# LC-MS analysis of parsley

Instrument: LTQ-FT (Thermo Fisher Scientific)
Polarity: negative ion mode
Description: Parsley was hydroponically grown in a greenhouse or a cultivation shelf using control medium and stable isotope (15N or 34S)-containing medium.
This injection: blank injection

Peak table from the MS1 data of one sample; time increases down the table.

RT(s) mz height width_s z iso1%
6206 681.5400 2.4e3 99 - -
6206 764.5958 2.3e3 20 - -
6206 607.4587 2.3e3 23 - -
6206 707.6566 2.1e3 38 - -
6206 537.2932 2.0e3 23 - -
6206 653.4638 1.7e3 28 - -
6206 481.3536 1.5e3 15 - -
6208 502.2755 3.2e3 48 - -
6208 425.0050 3.2e3 28 - -
6208 381.0418 3.1e3 81 - -
6208 517.3489 2.9e3 304 - -
6208 775.5594 2.7e3 38 - -
6208 373.1873 2.1e3 43 - -
6208 958.9578 1.9e3 27 - -
6208 356.4555 1.9e3 23 - -
6208 581.4792 1.9e3 93 - -
6208 489.2713 1.9e3 43 - -
6208 611.4904 1.8e3 25 - -
6211 920.8221 3.3e3 15 - -
6211 623.5259 2.3e3 10 - -
6211 403.3072 2.2e3 22 - -
6211 465.3955 2.1e3 20 - -
6213 941.8406 2.9e3 42 - -
6213 341.1430 2.8e3 10 - -
6213 503.2507 2.2e3 41 - -
6213 908.9596 1.9e3 23 - -
6213 750.9932 1.9e3 13 - -
6216 441.9984 3.1e3 15 - -
6216 552.4939 3.1e3 13 - -
6216 677.5332 2.9e3 76 - -
6216 777.4687 2.7e3 119 - -
6216 647.3429 2.7e3 50 - -
6216 521.2603 2.6e3 38 - -
6216 231.0880 2.1e3 15 - -
6216 960.9712 2.1e3 26 - -
6216 538.4932 2.0e3 28 - -
6216 427.2193 1.9e3 48 - -
6218 1069.8571 3.1e3 15 - -
6218 623.4536 2.4e3 33 - -
6218 609.4377 2.3e3 18 - -
